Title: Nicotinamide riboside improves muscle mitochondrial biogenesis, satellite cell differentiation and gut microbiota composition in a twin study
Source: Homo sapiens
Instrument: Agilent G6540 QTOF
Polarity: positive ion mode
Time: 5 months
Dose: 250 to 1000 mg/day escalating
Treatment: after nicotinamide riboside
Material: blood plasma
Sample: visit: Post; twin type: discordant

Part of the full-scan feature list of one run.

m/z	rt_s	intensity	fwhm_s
352.321	27	5.6e3	2
609.476	27	5.3e3	2
1223.452	27	5.1e3	2
547.437	27	5.1e3	3
611.497	27	5.0e3	3
475.298	27	4.5e3	4
435.347	27	4.4e3	3
397.237	27	3.9e3	2
567.461	27	3.8e3	2
503.409	27	3.6e3	3
401.268	27	3.6e3	3
477.392	27	3.6e3	2
607.253	27	3.2e3	4
342.192	27	3.2e3	2
403.357	27	3.0e3	2
317.269	27	2.9e3	4
555.440	27	2.8e3	4
475.377	27	2.8e3	3
474.272	27	2.8e3	4
286.145	28	1.7e5	2
320.171	28	8.8e4	2
521.420	28	2.1e4	3
424.364	28	1.6e4	2
468.390	28	1.5e4	3
295.227	28	1.2e4	4
641.546	28	1.2e4	3
380.337	28	1.0e4	3
639.531	28	9.8e3	3
198.186	28	9.7e3	3
225.186	28	7.5e3	3
556.297	28	7.3e3	2
540.445	28	6.3e3	3
496.419	28	6.2e3	4
615.518	28	6.2e3	3
633.452	28	6.0e3	2
539.431	28	5.9e3	2
496.276	28	5.8e3	2
493.389	28	4.8e3	3
637.510	28	4.7e3	3
313.238	28	4.6e3	4
253.217	28	4.6e3	2
277.217	28	4.5e3	3
417.230	28	4.2e3	2
563.432	28	4.0e3	2
491.374	28	3.9e3	3
540.302	28	3.7e3	2
541.295	28	3.3e3	2
243.197	28	3.3e3	2
573.335	28	3.2e3	2
251.201	28	3.2e3	2
363.312	28	3.2e3	4
463.342	28	3.1e3	2
465.358	28	3.0e3	4
565.448	28	2.8e3	2
511.402	28	2.7e3	2
415.213	29	1.3e4	2
512.416	29	1.2e4	2
183.079	29	1.0e4	2
324.203	29	9.1e3	2
556.443	29	8.6e3	3
432.239	29	7.4e3	2
698.359	29	6.1e3	2
628.354	29	5.5e3	2
315.196	29	5.4e3	2
600.468	29	4.6e3	3
584.473	29	4.2e3	4
158.154	29	4.0e3	14
614.486	29	2.7e3	10
207.160	29	8.3e4	2
387.194	29	5.8e4	2
431.316	29	1.5e4	2
315.134	29	1.4e4	4
224.186	29	1.4e4	2
200.165	29	1.4e4	2
131.106	29	9.4e3	2
73.065	29	7.5e3	2
109.101	29	6.4e3	2
760.431	29	5.1e3	2
437.372	29	4.3e3	4
644.496	29	3.2e3	2
311.222	29	3.2e3	4
182.058	30	2.2e4	2
165.031	30	1.1e4	2
338.181	30	1.0e4	2
288.253	30	4.4e3	2
512.271	30	3.6e3	6
406.208	30	3.5e3	2
563.213	30	2.8e3	2
514.286	31	8.6e4	2
655.317	31	1.6e4	2
332.332	31	1.4e4	2
591.318	31	9.7e3	2
593.331	31	5.1e3	2
136.112	31	4.9e3	13
590.310	31	3.8e3	2
470.260	31	3.8e3	2
536.271	31	3.1e3	2
266.160	31	4.1e4	2
249.134	31	3.5e4	2
304.300	31	1.5e4	2
